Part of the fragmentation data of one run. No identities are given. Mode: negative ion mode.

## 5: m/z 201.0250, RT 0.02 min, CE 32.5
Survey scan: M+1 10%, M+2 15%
59.012 100
201.025 22
157.034 9
159.014 3

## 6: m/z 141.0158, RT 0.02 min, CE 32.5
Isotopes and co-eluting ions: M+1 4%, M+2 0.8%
59.012 100

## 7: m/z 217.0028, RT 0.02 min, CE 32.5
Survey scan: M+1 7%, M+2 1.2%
59.012 100
174.991 41
217.002 24
132.055 3
132.981 3
75.043 2

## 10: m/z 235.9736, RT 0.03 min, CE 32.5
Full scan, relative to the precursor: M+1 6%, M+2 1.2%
59.012 100
191.982 9
208.950 4
91.029 3
153.134 2

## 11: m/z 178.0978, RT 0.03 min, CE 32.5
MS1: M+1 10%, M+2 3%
178.098 100
120.055 54
59.012 11
83.024 10
106.039 8
65.013 6
92.024 5
79.028 5
136.087 5
54.900 4
119.048 4
93.044 4
96.890 4

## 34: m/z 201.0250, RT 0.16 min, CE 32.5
59.012 100
201.025 24
157.035 8
159.014 3

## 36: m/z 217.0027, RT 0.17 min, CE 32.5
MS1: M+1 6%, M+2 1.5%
59.012 100
174.991 40
217.003 27
132.980 3

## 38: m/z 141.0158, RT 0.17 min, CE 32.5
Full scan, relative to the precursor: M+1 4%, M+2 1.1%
59.012 100

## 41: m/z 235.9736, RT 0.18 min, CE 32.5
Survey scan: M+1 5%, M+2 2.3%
59.012 100
116.035 50
74.023 41
128.154 37
231.284 35
224.756 33
61.895 32

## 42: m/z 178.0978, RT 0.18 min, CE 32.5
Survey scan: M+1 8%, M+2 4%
178.098 100
120.055 53
106.040 16
65.013 6
83.024 6
92.025 5
59.012 4
55.062 4
67.949 4

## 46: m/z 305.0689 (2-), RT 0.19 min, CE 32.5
143.045 100
128.034 83
272.089 35
74.023 26
179.045 25
210.088 22
254.078 22
99.055 18
253.047 11
160.006 11
86.023 10
146.045 9
225.051 8
153.066 7
97.039 7
169.061 7
175.017 6
197.056 6
58.028 6
167.045 6
166.097 6
100.002 6
105.995 6
127.050 5
165.066 5
101.071 5
135.055 5
155.082 4

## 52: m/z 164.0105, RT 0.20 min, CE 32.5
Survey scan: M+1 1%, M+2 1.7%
164.011 100
147.044 27
72.008 8
160.976 5
141.981 2
105.957 2
106.040 2
147.968 2
100.039 1
91.054 1
99.970 1
114.957 1
83.024 1
56.893 1

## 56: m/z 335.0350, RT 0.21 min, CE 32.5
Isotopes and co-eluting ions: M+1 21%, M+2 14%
335.035 100
289.029 41
227.052 36
209.041 22
188.041 17
254.013 16
309.056 15
140.019 15
172.009 8
169.993 7
198.025 6
182.030 5
281.025 4
158.030 3
115.019 3
200.040 3
226.018 3
186.025 3
181.010 3
146.030 3
112.987 2
291.043 2
267.047 2
243.031 2
251.996 2
215.052 2
207.026 2
223.057 2

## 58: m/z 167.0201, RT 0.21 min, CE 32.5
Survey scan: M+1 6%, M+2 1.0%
167.020 100
124.014 51
96.019 8
92.926 6
69.008 3
97.003 2
142.024 2

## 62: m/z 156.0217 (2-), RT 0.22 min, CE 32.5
156.022 100
184.981 28
159.001 17
59.012 12
212.065 11
228.024 11
213.012 10
74.023 8
213.036 7
239.016 7
96.968 5
268.055 5
96.921 5
96.959 5
256.055 5
253.032 5
196.981 5
201.012 4
223.057 4
144.998 4
89.979 4
185.983 4
131.990 3
202.044 3
160.002 3
159.986 3
174.025 3
78.957 2

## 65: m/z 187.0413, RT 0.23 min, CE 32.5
187.041 100
107.049 56
115.019 39
79.956 17
89.023 6
125.096 5
80.964 4
71.012 2
110.898 2
112.895 1

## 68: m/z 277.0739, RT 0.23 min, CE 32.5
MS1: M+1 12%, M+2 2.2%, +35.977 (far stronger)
277.074 100
187.041 60
157.030 53
115.019 28
217.052 21
89.023 21
71.012 8
96.968 7
113.023 6
241.093 6
59.012 5
92.926 5
149.044 4
96.921 4
101.023 3
85.009 3
203.082 2
85.028 2
195.051 2
199.041 1
131.034 1
133.030 1
78.957 1

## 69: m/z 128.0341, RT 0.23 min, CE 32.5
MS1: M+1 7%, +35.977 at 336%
128.034 100
82.028 2
84.044 1

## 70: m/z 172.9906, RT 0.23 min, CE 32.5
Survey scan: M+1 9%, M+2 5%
93.033 100
172.990 76
96.968 18
135.030 18
79.956 13
78.957 6
111.080 6
142.998 5
131.082 4
96.959 4
112.987 4
71.012 4
96.920 3
89.023 2

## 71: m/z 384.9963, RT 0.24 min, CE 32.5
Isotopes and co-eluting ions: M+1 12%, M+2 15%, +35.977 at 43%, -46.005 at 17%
78.957 100
135.030 41
267.074 31
384.998 19
94.924 14
92.926 13
211.001 8
192.990 5
138.979 5
96.968 4
89.023 3
146.982 3
145.060 2
108.901 2

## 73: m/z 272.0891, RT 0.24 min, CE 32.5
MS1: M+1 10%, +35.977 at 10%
143.045 100
131.081 80
145.061 62
74.023 50
89.023 48
128.034 47
214.049 45
92.927 32
104.034 23
217.845 22
118.919 21
236.191 21
131.876 21
146.985 20

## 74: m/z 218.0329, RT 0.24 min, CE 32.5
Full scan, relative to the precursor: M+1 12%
136.033 100
89.023 97
90.026 64
59.012 56
106.041 48
107.048 42
78.957 28
60.016 25
134.866 25
83.912 24
182.905 24
74.086 22
68.994 21

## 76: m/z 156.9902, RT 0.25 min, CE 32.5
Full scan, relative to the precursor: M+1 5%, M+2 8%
59.012 100

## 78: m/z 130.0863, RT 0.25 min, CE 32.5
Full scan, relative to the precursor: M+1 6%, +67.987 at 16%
130.086 100
88.039 17
84.080 1

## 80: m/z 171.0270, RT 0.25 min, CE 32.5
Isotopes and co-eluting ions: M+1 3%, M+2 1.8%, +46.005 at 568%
89.023 100
96.968 5
78.957 2

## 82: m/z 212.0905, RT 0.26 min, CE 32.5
130.086 100
88.039 25
114.055 12
130.061 7
59.012 3

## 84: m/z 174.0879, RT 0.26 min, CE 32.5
131.081 100
116.070 40
94.036 15
74.023 11
92.926 7
114.055 6

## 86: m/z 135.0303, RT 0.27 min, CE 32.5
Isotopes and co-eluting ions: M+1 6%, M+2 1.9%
135.030 100
92.024 46
59.012 4
75.007 2
65.013 1

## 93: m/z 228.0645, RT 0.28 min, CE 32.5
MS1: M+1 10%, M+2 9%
130.086 100
88.039 22
130.061 6
59.012 3

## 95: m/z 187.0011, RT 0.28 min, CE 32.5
107.049 100
89.023 78
79.956 30
80.964 8

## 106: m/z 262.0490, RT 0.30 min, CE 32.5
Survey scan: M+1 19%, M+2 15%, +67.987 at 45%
164.071 100
147.044 27
180.066 20
72.007 7
202.048 6

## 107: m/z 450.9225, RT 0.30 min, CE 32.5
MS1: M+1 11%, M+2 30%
59.012 100
156.990 76
116.971 3

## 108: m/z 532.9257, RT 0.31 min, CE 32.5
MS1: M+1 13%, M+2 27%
141.016 100
59.012 60
156.990 22
116.971 2

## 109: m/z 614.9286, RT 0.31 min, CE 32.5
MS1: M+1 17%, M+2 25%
141.016 100
59.012 30
223.019 8
156.990 7

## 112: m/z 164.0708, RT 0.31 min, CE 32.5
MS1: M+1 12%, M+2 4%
147.044 100
164.071 52
72.008 30
106.040 7
83.023 3
120.056 3
119.933 3
92.023 2

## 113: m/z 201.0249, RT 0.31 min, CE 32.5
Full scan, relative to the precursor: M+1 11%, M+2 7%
59.012 100
201.025 20
157.035 8
103.038 3
159.014 3
118.968 3
78.958 3
125.096 2
89.023 2

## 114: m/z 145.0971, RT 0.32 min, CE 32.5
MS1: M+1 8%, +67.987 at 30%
145.097 100
127.050 16
128.034 8
109.039 5
59.012 4
84.044 4
99.080 3
118.040 3
125.034 3
101.071 3
118.028 2
102.055 2
74.023 2
98.024 1
104.988 1
58.028 1
72.940 1

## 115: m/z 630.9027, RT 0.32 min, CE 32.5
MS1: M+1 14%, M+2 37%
141.016 100
59.012 51
156.990 30
238.994 6
238.909 5
116.971 4

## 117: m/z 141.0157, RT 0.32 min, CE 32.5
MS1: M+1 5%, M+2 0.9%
59.012 100

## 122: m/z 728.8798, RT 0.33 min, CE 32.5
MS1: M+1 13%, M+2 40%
141.016 100
59.012 43
156.990 33
238.994 9
238.910 8
336.888 5
116.971 3
694.632 3
647.859 3
707.725 2
283.767 2
450.165 2
179.015 2
347.343 2
336.971 2

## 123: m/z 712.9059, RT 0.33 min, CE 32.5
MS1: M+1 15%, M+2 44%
141.016 100
59.012 27
223.019 11
156.989 8
238.993 5
320.999 4
222.937 4
116.971 3
323.746 2
238.911 2

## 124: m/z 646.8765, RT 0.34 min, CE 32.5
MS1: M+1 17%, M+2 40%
156.990 100
59.012 70
116.971 7
254.885 5
254.968 4
245.734 3
344.778 3
325.252 3
278.893 3
317.726 3
85.912 3
101.102 2

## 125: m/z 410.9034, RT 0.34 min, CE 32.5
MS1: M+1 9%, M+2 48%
116.971 100
59.012 28
132.945 13
141.016 12
156.990 7
239.212 3
190.829 3
87.117 3
53.068 2

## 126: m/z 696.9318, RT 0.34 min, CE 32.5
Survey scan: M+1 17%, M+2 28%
141.016 100
59.012 26
223.020 13
687.512 4
494.572 4
200.917 3
178.035 3
535.383 3
171.030 3
84.905 3
96.981 3

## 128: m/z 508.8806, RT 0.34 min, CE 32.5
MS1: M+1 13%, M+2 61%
116.971 100
59.012 33
141.016 23
132.945 21
156.989 16
357.420 6
216.021 5
307.190 5
65.979 5

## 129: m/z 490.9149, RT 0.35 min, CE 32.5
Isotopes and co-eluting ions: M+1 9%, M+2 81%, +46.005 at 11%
59.012 100
141.016 68
156.989 55
131.081 12
228.805 8
153.068 7
122.063 7
302.155 7
96.134 7

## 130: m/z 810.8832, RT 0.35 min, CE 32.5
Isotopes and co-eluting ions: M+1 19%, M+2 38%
141.016 100
59.012 33
156.989 11
223.020 7
383.137 7
243.117 7
221.984 7
132.840 6
412.997 6
139.076 5

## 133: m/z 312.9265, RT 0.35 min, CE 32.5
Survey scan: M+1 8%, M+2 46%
116.971 100
59.012 36
141.015 11
132.945 10
91.021 10
269.130 8
103.108 5
84.975 5
78.009 5

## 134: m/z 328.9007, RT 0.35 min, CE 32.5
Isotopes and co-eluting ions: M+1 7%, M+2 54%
132.945 100
59.012 63
301.037 49
214.003 30
311.019 26
283.024 20
185.971 16
171.102 14
255.029 13
279.859 10
132.055 9
299.119 9

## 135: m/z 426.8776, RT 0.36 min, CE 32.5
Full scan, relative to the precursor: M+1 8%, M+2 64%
132.945 100
59.012 41
156.989 10
315.826 7
95.991 7
51.984 5
59.010 5
54.928 5

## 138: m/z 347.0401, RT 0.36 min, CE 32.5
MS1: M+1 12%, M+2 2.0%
78.957 100
96.968 42
347.040 23
135.030 16
150.979 8
210.999 3
138.979 3
257.006 3
134.964 3
333.120 3
92.950 2
54.923 2
69.975 2

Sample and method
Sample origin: Homo sapiens
Instrument: Thermo Q Exactive Orbitrap
Extract: methanol
Method: reversed-phase C18, negative mode
Material: whole blood
Clinical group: healthy control
Sample: chromatography: Reversed phase; Phenomenex Kinetex C18 (30 x 2.1mm,1.7um); disease state: Healthy control
Dataset: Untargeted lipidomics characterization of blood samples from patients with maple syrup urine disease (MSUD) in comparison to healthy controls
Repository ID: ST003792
